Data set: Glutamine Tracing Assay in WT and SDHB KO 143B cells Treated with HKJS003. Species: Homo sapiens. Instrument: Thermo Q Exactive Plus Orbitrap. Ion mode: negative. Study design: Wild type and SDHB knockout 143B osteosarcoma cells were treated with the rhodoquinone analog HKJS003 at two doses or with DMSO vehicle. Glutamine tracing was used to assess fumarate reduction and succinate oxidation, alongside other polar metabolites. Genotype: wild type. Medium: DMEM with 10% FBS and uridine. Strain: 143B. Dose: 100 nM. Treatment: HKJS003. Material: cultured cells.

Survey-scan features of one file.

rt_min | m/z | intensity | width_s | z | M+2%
4.48 | 225.089 | 2.5e5 | 10 | - | -
4.48 | 218.094 | 1.7e5 | 10 | - | -
4.48 | 219.101 | 1.3e5 | 22 | - | -
4.48 | 144.029 | 1.0e5 | 19 | - | -
4.48 | 217.073 | 1.0e5 | 16 | - | -
4.48 | 218.068 | 8.6e4 | 20 | - | -
4.48 | 278.116 | 7.0e4 | 9 | - | -
4.48 | 254.080 | 6.5e4 | 21 | - | -
4.48 | 218.000 | 6.1e4 | 9 | - | -
4.48 | 282.111 | 6.0e4 | 4 | - | -
4.48 | 239.068 | 5.3e4 | 4 | - | -
4.51 | 318.029 | 3.0e5 | 21 | 1 | -
4.51 | 445.200 | 1.6e5 | 14 | - | -
4.51 | 262.067 | 1.6e5 | 25 | - | -
4.51 | 544.296 | 1.3e5 | 20 | 1 | -
4.51 | 321.081 | 1.1e5 | 20 | - | -
4.51 | 392.069 | 9.2e4 | 20 | 1 | -
4.51 | 139.975 | 5.9e4 | 22 | - | -
4.51 | 459.197 | 3.2e5 | 16 | 1 | -
4.53 | 322.077 | 3.4e5 | 25 | - | -
4.53 | 169.086 | 5.5e4 | 17 | - | -
4.53 | 481.179 | 6.7e4 | 17 | - | -
4.53 | 516.264 | 6.1e4 | 22 | 1 | -
4.55 | 146.081 | 4.2e5 | 20 | - | -
4.55 | 168.066 | 1.1e5 | 17 | - | -
4.55 | 117.019 | 1.0e5 | 7 | - | -
4.55 | 244.100 | 1.0e5 | 19 | 1 | -
4.55 | 558.311 | 7.9e4 | 22 | - | -
4.55 | 132.039 | 6.4e4 | 6 | - | -
4.55 | 160.070 | 5.7e4 | 6 | - | -
4.55 | 91.039 | 5.7e4 | 24 | - | -
4.55 | 187.073 | 5.6e4 | 6 | - | -
4.56 | 400.055 | 9.4e4 | 20 | - | -
4.58 | 530.280 | 1.6e5 | 18 | 1 | -
4.58 | 429.191 | 6.1e4 | 21 | - | -
4.58 | 130.094 | 5.8e4 | 32 | - | -
4.60 | 303.081 | 2.8e5 | 22 | 1 | -
4.60 | 228.127 | 1.4e5 | 23 | - | -
4.60 | 256.059 | 7.9e4 | 21 | - | -
4.60 | 218.081 | 6.5e4 | 13 | - | -
4.60 | 119.975 | 5.3e4 | 6 | - | -
4.63 | 84.950 | 3.8e5 | 14 | - | -
4.63 | 302.066 | 1.4e5 | 10 | - | -
4.63 | 190.036 | 7.6e4 | 19 | - | -
4.63 | 150.001 | 5.9e4 | 20 | - | -
4.63 | 229.134 | 8.6e4 | 26 | - | -
4.65 | 133.065 | 6.6e4 | 166 | - | -
4.67 | 213.149 | 5.6e4 | 17 | - | -
4.68 | 251.079 | 6.6e4 | 18 | - | -
4.70 | 94.003 | 2.2e5 | 6 | - | -
4.70 | 117.019 | 1.7e5 | 6 | - | -
4.70 | 115.014 | 1.5e5 | 6 | - | -
4.70 | 104.024 | 1.3e5 | 10 | - | -
4.70 | 100.998 | 1.2e5 | 4 | - | -
4.70 | 97.003 | 1.0e5 | 7 | - | -
4.70 | 84.019 | 8.0e4 | 6 | - | -
4.70 | 94.040 | 7.2e4 | 9 | - | -
4.70 | 123.030 | 7.1e4 | 7 | - | -
4.70 | 220.084 | 6.7e4 | 9 | - | -
4.70 | 117.045 | 6.7e4 | 6 | - | -
4.70 | 149.054 | 6.6e4 | 12 | - | -
4.70 | 97.028 | 6.4e4 | 17 | - | -
4.70 | 154.061 | 6.3e4 | 17 | - | -
4.70 | 112.998 | 6.1e4 | 13 | - | -
4.70 | 125.071 | 6.0e4 | 9 | - | -
4.70 | 96.044 | 5.9e4 | 13 | - | -
4.72 | 308.116 | 8.9e4 | 27 | - | -
4.72 | 148.006 | 6.2e4 | 16 | - | -
4.72 | 162.959 | 6.1e4 | 16 | - | -
4.75 | 235.073 | 8.0e4 | 16 | - | -
4.77 | 166.017 | 2.6e5 | 16 | - | -
4.77 | 130.050 | 2.5e5 | 22 | - | -
4.77 | 327.024 | 1.2e5 | 10 | 1 | 47
4.77 | 196.072 | 6.3e4 | 24 | - | -
4.77 | 111.044 | 6.1e4 | 22 | - | -
4.79 | 462.174 | 4.3e5 | 9 | 1 | -
4.79 | 117.019 | 1.3e5 | 7 | - | -
4.82 | 146.045 | 2.1e5 | 16 | - | -
4.82 | 173.118 | 6.2e4 | 80 | - | -
4.82 | 180.033 | 5.8e4 | 65 | - | -
4.84 | 164.063 | 9.9e4 | 6 | - | -
4.84 | 164.077 | 9.6e4 | 7 | - | -
4.84 | 113.023 | 7.7e4 | 45 | - | -
4.84 | 151.039 | 5.9e4 | 6 | - | -
4.85 | 434.142 | 9.5e4 | 11 | - | -
4.85 | 425.121 | 8.5e4 | 10 | 1 | -
4.87 | 307.062 | 3.6e5 | 16 | 1 | -
4.87 | 140.034 | 1.0e5 | 17 | - | -
4.87 | 147.055 | 9.0e4 | 26 | - | -
4.87 | 72.008 | 8.9e4 | 169 | - | -
4.87 | 137.986 | 8.3e4 | 40 | - | -
4.87 | 135.038 | 6.6e4 | 17 | - | -
4.87 | 240.100 | 6.6e4 | 4 | - | -
4.87 | 242.068 | 5.4e4 | 4 | - | -
4.89 | 216.088 | 3.7e5 | 30 | - | -
4.89 | 281.036 | 3.0e5 | 13 | - | -
4.89 | 110.024 | 2.6e5 | 24 | - | -
4.89 | 487.132 | 1.7e5 | 12 | 1 | -
4.89 | 351.133 | 1.5e5 | 19 | 1 | -
4.89 | 115.029 | 1.4e5 | 19 | - | -
4.89 | 204.064 | 1.4e5 | 16 | - | -
4.89 | 142.050 | 1.0e5 | 36 | - | -
4.89 | 134.894 | 9.5e4 | 20 | - | -
4.89 | 144.066 | 9.2e4 | 22 | - | -
4.89 | 207.088 | 7.6e4 | 10 | - | -
4.89 | 152.034 | 7.4e4 | 19 | - | -
4.89 | 282.111 | 6.8e4 | 23 | - | -
4.89 | 119.975 | 6.1e4 | 14 | - | -
4.89 | 197.057 | 6.0e4 | 11 | - | -
4.89 | 174.041 | 5.9e4 | 10 | - | -
4.89 | 150.001 | 5.3e4 | 10 | - | -
4.89 | 555.239 | 4.3e5 | 16 | - | -
4.89 | 569.255 | 3.8e5 | 14 | 1 | -
4.89 | 430.124 | 1.3e5 | 13 | - | -
4.89 | 584.274 | 8.7e4 | 19 | - | -
4.89 | 289.068 | 8.6e4 | 14 | - | -
4.89 | 425.014 | 5.2e4 | 19 | - | -
4.91 | 200.056 | 2.6e5 | 23 | - | -
4.91 | 117.020 | 2.4e5 | 9 | - | -
4.91 | 196.062 | 2.3e5 | 20 | - | -
4.91 | 142.040 | 1.9e5 | 24 | - | -
4.91 | 155.035 | 1.6e5 | 14 | - | -
4.91 | 541.223 | 1.6e5 | 17 | 1 | -
4.91 | 199.062 | 1.5e5 | 30 | - | -
4.91 | 188.093 | 1.3e5 | 23 | - | -
4.91 | 165.068 | 1.1e5 | 16 | - | -
4.91 | 215.093 | 9.1e4 | 24 | - | -
4.91 | 158.054 | 8.9e4 | 19 | - | -
4.91 | 190.062 | 7.5e4 | 23 | - | -
4.91 | 94.040 | 7.4e4 | 17 | - | -
4.91 | 256.085 | 7.3e4 | 31 | - | -
4.91 | 126.055 | 6.7e4 | 16 | - | -
4.91 | 187.081 | 6.5e4 | 20 | - | -
4.91 | 189.041 | 6.5e4 | 19 | - | -
4.91 | 206.163 | 6.3e4 | 9 | - | -
4.91 | 199.081 | 6.3e4 | 6 | - | -
4.91 | 195.067 | 5.8e4 | 6 | - | -
4.91 | 199.098 | 5.4e4 | 6 | - | -
4.92 | 495.118 | 7.8e4 | 10 | - | -
4.94 | 583.270 | 2.4e5 | 15 | - | -
4.94 | 176.082 | 1.6e5 | 20 | - | -
4.94 | 153.030 | 1.1e5 | 26 | - | -
4.94 | 201.089 | 1.1e5 | 19 | - | -
4.94 | 218.068 | 1.0e5 | 13 | - | -
4.94 | 180.066 | 8.3e4 | 14 | - | -
4.94 | 124.039 | 6.1e4 | 17 | - | -
4.96 | 134.046 | 3.7e5 | 37 | - | -
4.96 | 133.991 | 3.4e5 | 61 | - | -
4.96 | 265.044 | 3.1e5 | 19 | - | -
4.96 | 136.990 | 2.8e5 | 27 | - | -
4.96 | 556.242 | 1.3e5 | 15 | - | -
4.96 | 452.106 | 6.9e4 | 13 | - | -
4.96 | 180.989 | 6.5e4 | 33 | - | -
4.96 | 410.147 | 6.5e4 | 11 | - | -
4.96 | 149.082 | 6.0e4 | 9 | - | -
4.96 | 113.060 | 5.9e4 | 32 | - | -
4.98 | 338.037 | 8.7e4 | 19 | 1 | -
5.03 | 249.049 | 1.0e5 | 15 | - | -
5.03 | 305.037 | 8.8e4 | 23 | - | -
5.03 | 154.061 | 6.3e4 | 12 | - | -
5.08 | 137.966 | 7.0e4 | 42 | - | -
5.08 | 88.003 | 6.6e4 | 12 | - | -
5.11 | 177.077 | 4.3e5 | 24 | - | -
5.11 | 202.073 | 4.3e5 | 20 | - | -
5.11 | 160.051 | 4.2e5 | 20 | - | -
5.11 | 146.035 | 4.1e5 | 30 | - | -
5.11 | 119.024 | 4.1e5 | 23 | - | -
5.11 | 214.073 | 3.9e5 | 20 | - | -
5.11 | 116.024 | 3.8e5 | 20 | - | -
5.11 | 161.046 | 3.6e5 | 20 | - | -
5.11 | 184.062 | 3.6e5 | 20 | - | -
5.11 | 225.089 | 3.6e5 | 9 | - | -
5.11 | 183.067 | 3.5e5 | 24 | - | -
5.11 | 201.078 | 3.4e5 | 20 | - | -
5.11 | 158.046 | 3.3e5 | 20 | - | -
5.11 | 200.094 | 3.1e5 | 19 | - | -
5.11 | 117.019 | 3.0e5 | 4 | - | -
5.11 | 164.046 | 3.0e5 | 19 | - | -
5.11 | 174.066 | 3.0e5 | 20 | - | -
5.11 | 185.082 | 3.0e5 | 32 | - | -
5.11 | 212.094 | 2.8e5 | 24 | - | -
5.11 | 123.019 | 2.8e5 | 19 | - | -
5.11 | 228.089 | 2.7e5 | 6 | - | -
5.11 | 165.077 | 2.4e5 | 32 | - | -
5.11 | 119.060 | 2.4e5 | 32 | - | -
5.11 | 147.030 | 2.4e5 | 19 | - | -
5.11 | 159.030 | 2.3e5 | 17 | - | -
5.11 | 139.050 | 2.3e5 | 6 | - | -
5.11 | 135.030 | 2.3e5 | 19 | - | -
5.11 | 174.078 | 2.2e5 | 19 | - | -
5.11 | 191.057 | 2.2e5 | 19 | - | -
5.11 | 158.035 | 2.2e5 | 6 | - | -
5.11 | 178.061 | 2.2e5 | 19 | - | -
5.11 | 169.051 | 2.2e5 | 20 | - | -
5.11 | 204.088 | 2.1e5 | 49 | - | -
5.11 | 237.089 | 2.1e5 | 6 | - | -
5.11 | 239.105 | 2.1e5 | 6 | - | -
5.11 | 164.082 | 2.1e5 | 32 | - | -
5.11 | 211.073 | 2.1e5 | 20 | - | -
5.11 | 191.093 | 2.0e5 | 20 | - | -
5.11 | 120.019 | 2.0e5 | 32 | - | -
5.11 | 243.100 | 1.9e5 | 3 | - | -
5.11 | 151.050 | 1.9e5 | 24 | - | -
5.11 | 135.019 | 1.9e5 | 12 | - | -
5.11 | 135.067 | 1.8e5 | 30 | - | -
5.11 | 162.078 | 1.8e5 | 20 | - | -
5.11 | 199.073 | 1.7e5 | 20 | - | -
5.11 | 205.073 | 1.7e5 | 24 | - | -
5.11 | 230.104 | 1.7e5 | 9 | - | -
5.11 | 143.035 | 1.7e5 | 19 | - | -
5.11 | 182.046 | 1.6e5 | 19 | - | -
5.11 | 193.073 | 1.6e5 | 20 | - | -
5.11 | 177.041 | 1.6e5 | 20 | - | -
5.11 | 179.057 | 1.6e5 | 20 | - | -
5.11 | 203.057 | 1.6e5 | 4 | - | -
5.11 | 240.089 | 1.5e5 | 3 | - | -
5.11 | 255.100 | 1.5e5 | 9 | - | -
5.11 | 170.046 | 1.4e5 | 4 | - | -
5.11 | 226.073 | 1.4e5 | 6 | - | -
5.11 | 185.046 | 1.4e5 | 20 | - | -
5.11 | 241.084 | 1.4e5 | 3 | - | -
5.11 | 229.084 | 1.4e5 | 6 | - | -
5.11 | 223.074 | 1.3e5 | 4 | - | -
5.11 | 176.057 | 1.3e5 | 4 | - | -
5.11 | 224.094 | 1.3e5 | 6 | - | -
5.11 | 257.116 | 1.3e5 | 3 | - | -
5.11 | 172.051 | 1.2e5 | 17 | - | -
5.11 | 232.084 | 1.2e5 | 6 | - | -
5.11 | 251.105 | 1.2e5 | 6 | - | -
5.11 | 197.083 | 1.2e5 | 19 | - | -
5.11 | 242.105 | 1.2e5 | 20 | - | -
5.11 | 227.105 | 1.2e5 | 3 | - | -
5.11 | 117.045 | 1.1e5 | 17 | - | -
5.11 | 144.019 | 1.1e5 | 10 | - | -
5.11 | 227.068 | 1.1e5 | 4 | - | -
5.11 | 217.073 | 1.1e5 | 24 | - | -
5.11 | 253.084 | 1.1e5 | 3 | - | -
5.11 | 252.100 | 1.0e5 | 4 | - | -
5.11 | 212.057 | 1.0e5 | 6 | - | -
5.11 | 266.116 | 1.0e5 | 10 | - | -
5.11 | 187.073 | 1.0e5 | 22 | - | -
5.11 | 269.116 | 9.8e4 | 3 | - | -
5.11 | 219.088 | 9.2e4 | 17 | - | -
5.11 | 149.035 | 9.2e4 | 26 | - | -
5.11 | 267.100 | 9.2e4 | 6 | - | -
5.11 | 249.089 | 9.2e4 | 6 | - | -
5.11 | 296.127 | 9.2e4 | 4 | - | -
5.11 | 278.116 | 9.1e4 | 4 | - | -
5.11 | 155.045 | 9.0e4 | 7 | - | -
5.11 | 187.098 | 8.7e4 | 36 | - | -
5.11 | 95.060 | 8.6e4 | 26 | - | -
5.11 | 244.084 | 8.6e4 | 6 | - | -
5.11 | 230.068 | 8.5e4 | 7 | - | -
5.11 | 276.100 | 8.4e4 | 4 | - | -
5.11 | 141.066 | 8.1e4 | 52 | - | -
5.11 | 189.041 | 8.0e4 | 6 | - | -
5.11 | 84.019 | 7.8e4 | 7 | - | -
5.11 | 168.041 | 7.8e4 | 13 | - | -
5.11 | 294.111 | 7.7e4 | 5 | - | -
5.11 | 258.100 | 7.6e4 | 4 | - | -
5.11 | 285.111 | 7.6e4 | 4 | - | -
5.11 | 246.100 | 7.6e4 | 3 | - | -
5.11 | 180.041 | 7.5e4 | 9 | - | -
5.11 | 226.109 | 7.5e4 | 19 | - | -
5.11 | 222.078 | 7.3e4 | 6 | - | -
5.11 | 231.100 | 7.3e4 | 4 | - | -
5.11 | 220.084 | 7.3e4 | 4 | - | -
5.11 | 164.115 | 7.2e4 | 16 | - | -
5.11 | 241.121 | 7.2e4 | 3 | - | -
5.11 | 178.902 | 7.0e4 | 13 | - | -
5.11 | 96.044 | 6.7e4 | 23 | - | -
5.11 | 271.095 | 6.6e4 | 7 | - | -
5.11 | 139.014 | 6.5e4 | 12 | - | -
5.11 | 238.085 | 6.5e4 | 6 | - | -
5.11 | 259.095 | 6.3e4 | 6 | - | -
5.11 | 253.121 | 6.3e4 | 10 | - | -
5.11 | 254.116 | 6.2e4 | 4 | - | -
5.11 | 245.116 | 6.1e4 | 4 | - | -
5.11 | 219.175 | 5.9e4 | 10 | - | -
5.11 | 270.111 | 5.7e4 | 4 | - | -
5.11 | 207.088 | 5.6e4 | 7 | - | -
5.11 | 221.068 | 5.6e4 | 4 | - | -
5.11 | 250.085 | 5.5e4 | 6 | - | -
5.11 | 231.088 | 5.4e4 | 7 | - | -
5.11 | 229.073 | 5.4e4 | 4 | - | -
5.11 | 254.105 | 5.3e4 | 13 | - | -
5.13 | 76.003 | 3.6e5 | 16 | - | -
5.13 | 160.061 | 2.3e5 | 20 | - | -
5.13 | 79.029 | 7.5e4 | 20 | - | -
5.13 | 99.008 | 5.8e4 | 6 | - | -
5.15 | 206.046 | 7.9e4 | 10 | - | -
5.18 | 162.959 | 1.3e5 | 33 | - | -
5.18 | 189.057 | 1.2e5 | 13 | - | -
5.18 | 92.033 | 8.8e4 | 6 | - | -
5.18 | 122.966 | 7.2e4 | 7 | - | -
5.18 | 145.086 | 6.5e4 | 17 | - | -
5.18 | 99.924 | 5.2e4 | 6 | - | -
5.20 | 89.050 | 3.2e5 | 9 | - | -
5.20 | 91.039 | 2.6e5 | 19 | - | -
5.20 | 89.035 | 1.6e5 | 9 | - | -
5.20 | 228.932 | 9.1e4 | 13 | - | -
5.20 | 195.905 | 7.1e4 | 9 | - | -
5.23 | 213.089 | 4.2e5 | 22 | - | -
5.23 | 225.089 | 3.2e5 | 5 | 1 | -
5.23 | 135.055 | 2.7e5 | 16 | - | -
5.23 | 115.020 | 2.1e5 | 12 | - | -
5.23 | 237.089 | 1.8e5 | 6 | - | -
5.23 | 255.100 | 1.7e5 | 3 | - | -
5.23 | 239.105 | 1.7e5 | 5 | - | -
5.23 | 135.067 | 1.6e5 | 6 | - | -
5.23 | 188.093 | 1.5e5 | 7 | - | -
5.23 | 135.019 | 1.3e5 | 6 | - | -
5.23 | 116.034 | 1.3e5 | 23 | - | -
5.23 | 199.062 | 1.3e5 | 20 | - | -
5.23 | 226.073 | 1.3e5 | 3 | - | -
5.23 | 229.084 | 1.3e5 | 4 | - | -
5.23 | 192.997 | 1.2e5 | 16 | - | -
5.23 | 162.030 | 1.2e5 | 43 | - | -
5.23 | 241.084 | 1.2e5 | 6 | - | -
5.23 | 218.068 | 1.1e5 | 6 | - | -
5.23 | 240.089 | 1.0e5 | 6 | - | -
5.23 | 253.084 | 9.6e4 | 4 | - | -
5.23 | 230.068 | 8.9e4 | 4 | - | -
5.23 | 257.116 | 8.8e4 | 3 | - | -
5.23 | 238.085 | 7.0e4 | 4 | - | -
5.23 | 249.089 | 6.9e4 | 7 | - | -
5.23 | 222.078 | 6.9e4 | 4 | - | -
5.23 | 127.039 | 6.7e4 | 7 | - | -
5.23 | 129.029 | 6.7e4 | 6 | - | -
5.23 | 169.086 | 6.7e4 | 9 | - | -
5.23 | 74.992 | 6.1e4 | 37 | - | -
5.23 | 194.939 | 6.1e4 | 14 | - | -
5.23 | 114.023 | 5.9e4 | 9 | - | -
5.23 | 239.068 | 5.7e4 | 5 | - | -
5.23 | 227.068 | 5.6e4 | 7 | - | -
5.23 | 294.111 | 5.5e4 | 4 | - | -
5.23 | 270.111 | 5.3e4 | 4 | - | -
5.25 | 173.082 | 3.9e5 | 23 | - | -
5.25 | 138.066 | 3.8e5 | 22 | - | -
5.25 | 108.056 | 3.1e5 | 22 | - | -
5.25 | 117.019 | 2.9e5 | 7 | - | -
5.25 | 134.071 | 2.7e5 | 23 | - | -
5.25 | 158.046 | 2.7e5 | 14 | - | -
5.25 | 135.030 | 2.4e5 | 6 | - | -
5.25 | 288.986 | 2.4e5 | 13 | - | -
5.25 | 138.030 | 2.1e5 | 6 | - | -
5.25 | 120.019 | 2.0e5 | 6 | - | -
5.25 | 71.012 | 1.8e5 | 20 | - | -
5.25 | 140.045 | 1.6e5 | 6 | - | -
5.25 | 76.987 | 1.5e5 | 4 | - | -
5.25 | 115.050 | 1.2e5 | 56 | - | -
5.25 | 94.040 | 1.2e5 | 19 | - | -
5.25 | 193.072 | 1.2e5 | 20 | - | -
5.25 | 243.100 | 1.1e5 | 7 | - | -
5.25 | 221.012 | 1.1e5 | 11 | - | -
5.25 | 72.992 | 8.5e4 | 17 | - | -
5.25 | 269.979 | 7.4e4 | 12 | - | -
5.25 | 97.110 | 6.5e4 | 12 | - | -
5.25 | 213.149 | 6.0e4 | 12 | - | -
5.25 | 270.976 | 2.3e5 | 13 | - | -
5.27 | 126.055 | 7.6e4 | 58 | - | -
5.27 | 287.990 | 7.0e4 | 10 | - | -
5.27 | 133.030 | 6.7e4 | 9 | - | -
5.27 | 200.173 | 6.0e4 | 9 | - | -
5.28 | 226.083 | 9.2e4 | 22 | - | -
5.30 | 146.045 | 2.2e5 | 16 | - | -
5.30 | 89.013 | 1.8e5 | 12 | - | -
5.30 | 99.044 | 7.2e4 | 22 | - | -
5.32 | 121.028 | 3.3e5 | 6 | - | -
5.32 | 89.050 | 3.2e5 | 9 | - | -
5.32 | 130.080 | 1.3e5 | 9 | - | -
5.32 | 80.010 | 1.1e5 | 306 | - | -
5.32 | 159.102 | 6.9e4 | 12 | - | -
5.35 | 103.039 | 1.5e5 | 30 | - | -
5.35 | 276.044 | 6.6e4 | 14 | - | -
5.35 | 103.034 | 6.6e4 | 16 | - | -
5.35 | 188.077 | 6.3e4 | 14 | - | -
5.35 | 178.902 | 6.1e4 | 7 | - | -
5.35 | 283.164 | 1.6e5 | 16 | 1 | -
5.37 | 215.064 | 1.9e5 | 16 | - | -
5.37 | 313.931 | 1.3e5 | 17 | - | -
5.37 | 130.090 | 1.1e5 | 7 | - | -
5.37 | 145.086 | 7.6e4 | 10 | - | -
5.37 | 155.045 | 7.5e4 | 20 | - | -
5.37 | 133.065 | 6.6e4 | 42 | - | -
5.37 | 139.975 | 6.5e4 | 36 | - | -
5.37 | 73.016 | 6.4e4 | 10 | - | -
5.37 | 206.163 | 5.9e4 | 72 | - | -
5.37 | 317.102 | 5.8e4 | 7 | - | -
5.37 | 112.003 | 5.2e4 | 10 | - | -
5.39 | 76.003 | 3.3e5 | 13 | - | -
5.39 | 94.003 | 3.0e5 | 13 | - | -
5.39 | 219.077 | 2.6e5 | 16 | - | -
5.39 | 117.020 | 2.1e5 | 9 | - | -
5.39 | 104.024 | 2.1e5 | 9 | - | -
5.39 | 115.014 | 1.9e5 | 13 | - | -
5.39 | 228.089 | 1.6e5 | 7 | - | -
5.39 | 76.987 | 1.4e5 | 13 | - | -
5.39 | 151.061 | 1.3e5 | 14 | - | -
5.39 | 179.057 | 1.3e5 | 14 | - | -
